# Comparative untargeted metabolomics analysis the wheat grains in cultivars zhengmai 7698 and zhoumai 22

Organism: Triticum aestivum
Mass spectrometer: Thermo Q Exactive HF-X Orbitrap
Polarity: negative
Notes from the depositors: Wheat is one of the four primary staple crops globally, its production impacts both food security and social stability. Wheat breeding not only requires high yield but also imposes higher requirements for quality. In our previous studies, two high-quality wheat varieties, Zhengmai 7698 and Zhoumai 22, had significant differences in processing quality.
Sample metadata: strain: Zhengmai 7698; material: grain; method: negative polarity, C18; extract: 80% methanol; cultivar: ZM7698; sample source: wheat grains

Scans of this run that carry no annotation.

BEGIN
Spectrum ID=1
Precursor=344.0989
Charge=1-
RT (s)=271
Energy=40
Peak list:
59.013(18)
138.057(22)
164.037(35)
215.239(33)
344.100(100)
END

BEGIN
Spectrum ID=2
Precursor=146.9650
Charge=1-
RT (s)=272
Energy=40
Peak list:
62.384(100)
62.549(62)
127.489(61)
END

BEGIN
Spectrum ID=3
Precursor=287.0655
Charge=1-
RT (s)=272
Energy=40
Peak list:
51.063(8)
157.078(45)
215.110(100)
218.983(20)
219.080(27)
241.083(48)
END

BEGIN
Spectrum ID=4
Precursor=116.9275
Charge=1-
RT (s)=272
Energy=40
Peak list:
62.389(23)
62.392(29)
99.926(41)
116.929(100)
END

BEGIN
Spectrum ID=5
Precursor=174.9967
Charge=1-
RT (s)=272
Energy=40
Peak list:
102.970(2)
118.965(31)
131.070(1)
146.932(1)
146.960(100)
160.976(2)
END

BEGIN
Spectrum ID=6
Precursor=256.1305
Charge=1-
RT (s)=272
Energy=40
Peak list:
59.057(13)
216.856(100)
219.847(33)
237.970(13)
256.133(31)
END

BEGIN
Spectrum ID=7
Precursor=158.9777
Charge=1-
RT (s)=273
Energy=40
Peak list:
59.013(1)
68.995(3)
70.998(4)
71.013(1)
73.029(2)
86.993(9)
87.008(1)
92.995(4)
97.065(2)
99.008(2)
101.024(1)
102.988(34)
113.024(1)
114.988(7)
129.020(2)
130.983(100)
158.979(5)
END

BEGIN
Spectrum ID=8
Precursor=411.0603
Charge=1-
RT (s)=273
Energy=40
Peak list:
96.959(88)
216.876(8)
216.902(42)
241.004(13)
300.973(10)
411.061(100)
END

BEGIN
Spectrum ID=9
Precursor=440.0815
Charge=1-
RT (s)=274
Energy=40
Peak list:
214.943(100)
294.036(9)
300.967(9)
301.003(23)
302.245(10)
372.098(9)
END

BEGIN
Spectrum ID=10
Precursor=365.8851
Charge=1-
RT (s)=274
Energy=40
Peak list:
76.001(50)
134.048(63)
214.905(100)
214.960(74)
300.987(64)
END

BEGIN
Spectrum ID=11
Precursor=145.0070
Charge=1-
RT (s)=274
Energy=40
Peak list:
66.373(87)
80.385(91)
88.649(100)
92.005(97)
99.374(88)
END

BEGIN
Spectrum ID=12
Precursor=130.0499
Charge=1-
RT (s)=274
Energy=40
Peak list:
62.416(100)
100.658(47)
103.166(48)
END

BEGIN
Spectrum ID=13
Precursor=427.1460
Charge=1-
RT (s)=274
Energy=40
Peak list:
262.256(40)
300.991(100)
339.378(47)
355.859(44)
415.694(44)
427.148(99)
END

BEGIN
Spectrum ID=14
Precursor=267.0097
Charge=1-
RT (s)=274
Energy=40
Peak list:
108.020(17)
133.016(17)
134.020(14)
142.947(14)
150.042(73)
151.025(100)
151.046(61)
177.063(14)
198.939(20)
220.006(61)
236.073(13)
260.174(13)
END

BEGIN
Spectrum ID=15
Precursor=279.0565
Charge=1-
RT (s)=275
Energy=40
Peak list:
128.036(10)
183.783(10)
211.073(9)
215.080(100)
215.105(17)
END

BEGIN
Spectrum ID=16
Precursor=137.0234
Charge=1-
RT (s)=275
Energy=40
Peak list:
50.214(60)
56.027(62)
61.426(79)
62.383(100)
71.410(68)
86.118(71)
END

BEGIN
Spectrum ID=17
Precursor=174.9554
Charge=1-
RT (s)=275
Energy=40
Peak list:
118.965(32)
131.070(1)
146.960(100)
146.988(1)
160.976(1)
174.955(16)
END

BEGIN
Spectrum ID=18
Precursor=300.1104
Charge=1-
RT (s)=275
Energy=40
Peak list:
51.035(10)
60.946(9)
138.056(12)
187.944(20)
215.972(21)
215.998(100)
231.932(18)
END

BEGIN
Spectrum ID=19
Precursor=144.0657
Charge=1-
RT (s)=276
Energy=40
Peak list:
50.707(63)
54.312(65)
62.357(100)
118.807(60)
127.030(72)
END

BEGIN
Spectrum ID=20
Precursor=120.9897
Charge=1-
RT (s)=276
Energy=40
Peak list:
54.140(40)
62.386(100)
72.304(44)
74.515(41)
76.166(42)
101.340(42)
108.021(44)
END

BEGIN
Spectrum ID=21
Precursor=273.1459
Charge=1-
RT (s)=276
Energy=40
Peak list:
91.079(99)
102.944(83)
105.030(95)
133.938(100)
214.069(93)
END

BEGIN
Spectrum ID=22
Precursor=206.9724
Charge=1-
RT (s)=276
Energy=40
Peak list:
59.013(2)
60.042(2)
73.029(4)
75.002(14)
78.958(2)
92.995(6)
94.994(3)
101.024(2)
118.992(65)
125.002(2)
134.025(3)
135.032(2)
139.002(3)
139.017(1)
146.989(3)
161.045(15)
162.057(4)
162.959(3)
162.982(100)
177.020(3)
178.052(2)
190.053(3)
192.044(3)
206.972(46)
END

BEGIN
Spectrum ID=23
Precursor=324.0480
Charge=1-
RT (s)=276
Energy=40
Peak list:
50.006(9)
116.036(12)
150.043(34)
216.251(15)
216.273(100)
242.264(10)
266.093(43)
300.997(32)
324.052(21)
END

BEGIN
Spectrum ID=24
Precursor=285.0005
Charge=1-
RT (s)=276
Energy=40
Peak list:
173.048(16)
216.061(100)
216.087(50)
234.927(15)
END

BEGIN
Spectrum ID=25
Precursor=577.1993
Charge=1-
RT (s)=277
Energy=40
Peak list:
123.847(42)
301.010(100)
451.391(44)
531.196(60)
END

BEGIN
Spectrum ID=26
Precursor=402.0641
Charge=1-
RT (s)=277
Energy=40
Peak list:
117.893(38)
139.098(50)
150.042(100)
160.846(45)
212.188(41)
242.155(42)
266.090(76)
270.242(38)
300.971(81)
301.009(71)
334.079(78)
END

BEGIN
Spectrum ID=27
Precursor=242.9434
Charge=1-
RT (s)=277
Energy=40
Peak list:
84.922(2)
87.008(9)
118.965(17)
146.960(78)
167.118(2)
174.955(100)
215.926(13)
215.953(4)
237.003(2)
END

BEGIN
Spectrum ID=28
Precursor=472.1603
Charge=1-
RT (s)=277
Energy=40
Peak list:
79.039(31)
114.844(32)
123.152(29)
173.008(31)
218.772(32)
301.001(100)
472.161(85)
END

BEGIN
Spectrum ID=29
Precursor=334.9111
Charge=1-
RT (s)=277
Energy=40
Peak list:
71.962(15)
88.063(16)
100.122(15)
125.024(33)
142.946(24)
150.042(49)
151.027(24)
151.046(21)
154.947(19)
177.020(17)
198.938(55)
266.092(18)
267.095(69)
300.990(100)
END

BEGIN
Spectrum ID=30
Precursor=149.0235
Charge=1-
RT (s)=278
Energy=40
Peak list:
56.591(58)
57.287(63)
62.426(100)
66.645(63)
100.343(71)
END

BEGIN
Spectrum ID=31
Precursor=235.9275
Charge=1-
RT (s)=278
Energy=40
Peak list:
93.045(32)
104.996(33)
109.073(29)
132.991(38)
151.041(100)
152.997(62)
173.004(28)
219.031(28)
END

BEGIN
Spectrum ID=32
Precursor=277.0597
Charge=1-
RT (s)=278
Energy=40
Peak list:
63.892(100)
82.967(88)
151.062(92)
END

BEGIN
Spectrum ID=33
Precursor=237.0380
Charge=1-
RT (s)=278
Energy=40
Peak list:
53.052(6)
104.995(9)
123.045(11)
132.991(15)
151.039(33)
152.998(21)
214.137(100)
219.029(9)
END

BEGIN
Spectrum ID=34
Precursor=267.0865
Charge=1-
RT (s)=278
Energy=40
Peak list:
59.013(6)
71.088(4)
71.093(4)
89.929(4)
108.020(15)
109.024(4)
133.015(26)
134.019(16)
150.041(72)
151.027(100)
151.046(69)
176.059(6)
177.044(4)
177.062(16)
198.939(9)
222.853(4)
END

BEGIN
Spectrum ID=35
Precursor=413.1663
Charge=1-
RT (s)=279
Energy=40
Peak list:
59.013(30)
71.013(36)
85.029(43)
96.959(45)
98.955(79)
101.024(72)
107.104(35)
201.100(43)
209.169(33)
300.967(83)
301.008(98)
413.172(100)
END

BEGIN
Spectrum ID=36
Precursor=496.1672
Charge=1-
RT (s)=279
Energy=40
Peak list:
109.130(31)
135.857(32)
182.211(29)
300.986(100)
383.125(38)
END

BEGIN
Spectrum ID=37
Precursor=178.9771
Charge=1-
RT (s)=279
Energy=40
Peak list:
51.961(1)
59.013(7)
71.013(4)
78.958(3)
87.008(3)
89.024(4)
90.997(36)
92.995(10)
107.049(2)
108.021(1)
110.976(6)
110.985(2)
111.006(2)
113.004(2)
120.893(2)
121.028(2)
122.958(8)
130.994(3)
134.987(100)
135.045(2)
136.017(3)
150.953(27)
158.914(2)
158.990(2)
161.046(3)
178.979(34)
END

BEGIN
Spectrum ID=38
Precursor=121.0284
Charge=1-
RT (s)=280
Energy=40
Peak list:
62.464(11)
79.356(5)
80.572(5)
93.033(5)
107.356(6)
121.028(100)
END

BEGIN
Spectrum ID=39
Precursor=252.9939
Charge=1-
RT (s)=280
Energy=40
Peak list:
52.094(8)
62.441(20)
63.933(8)
99.254(9)
121.756(9)
142.545(9)
213.508(100)
213.534(44)
END

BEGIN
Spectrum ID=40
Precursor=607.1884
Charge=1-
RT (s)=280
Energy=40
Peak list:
57.034(71)
62.055(47)
71.914(46)
97.989(50)
98.066(47)
123.152(49)
313.071(54)
328.803(62)
463.151(100)
464.096(58)
607.196(77)
END

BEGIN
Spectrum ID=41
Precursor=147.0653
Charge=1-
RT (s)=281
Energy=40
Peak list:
50.256(47)
58.148(53)
60.632(47)
62.499(100)
118.966(53)
END

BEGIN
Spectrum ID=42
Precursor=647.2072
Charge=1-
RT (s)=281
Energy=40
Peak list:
60.988(24)
84.040(29)
243.051(32)
300.968(67)
301.012(100)
647.201(40)
END

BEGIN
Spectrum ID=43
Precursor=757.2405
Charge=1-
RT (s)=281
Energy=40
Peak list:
64.908(18)
70.049(16)
161.935(14)
266.803(17)
301.001(100)
710.705(30)
END

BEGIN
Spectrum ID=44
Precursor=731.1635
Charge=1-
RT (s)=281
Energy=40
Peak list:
77.950(16)
198.117(16)
300.984(100)
340.779(20)
446.770(17)
593.559(18)
658.029(22)
660.638(20)
709.768(23)
709.885(28)
END

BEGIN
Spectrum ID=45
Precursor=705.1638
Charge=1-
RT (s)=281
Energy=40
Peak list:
78.959(100)
92.126(33)
300.973(94)
301.016(69)
345.080(32)
524.134(30)
END

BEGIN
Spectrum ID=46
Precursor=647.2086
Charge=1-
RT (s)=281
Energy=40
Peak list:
66.989(32)
107.051(32)
243.051(51)
300.969(77)
301.010(100)
434.423(40)
552.074(33)
END

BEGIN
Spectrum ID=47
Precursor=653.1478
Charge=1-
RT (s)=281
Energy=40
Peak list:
198.227(36)
241.242(29)
270.733(35)
273.027(33)
300.986(100)
315.018(36)
336.109(33)
486.403(33)
END

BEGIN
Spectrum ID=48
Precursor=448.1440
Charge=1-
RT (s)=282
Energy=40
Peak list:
71.013(52)
122.024(99)
301.002(75)
380.161(100)
402.140(64)
END

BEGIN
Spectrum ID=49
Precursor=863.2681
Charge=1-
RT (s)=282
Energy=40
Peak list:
79.040(14)
111.096(14)
178.144(14)
216.094(38)
216.119(100)
242.748(16)
300.984(41)
351.807(14)
529.964(16)
600.615(21)
839.984(19)
END

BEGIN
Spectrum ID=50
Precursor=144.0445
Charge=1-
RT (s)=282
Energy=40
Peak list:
98.853(20)
118.044(28)
141.132(16)
144.044(100)
END

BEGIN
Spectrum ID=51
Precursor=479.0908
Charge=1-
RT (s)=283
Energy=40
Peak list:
106.894(20)
128.036(32)
133.166(20)
149.816(19)
210.842(20)
240.101(23)
272.919(21)
275.258(21)
300.975(100)
301.017(35)
END
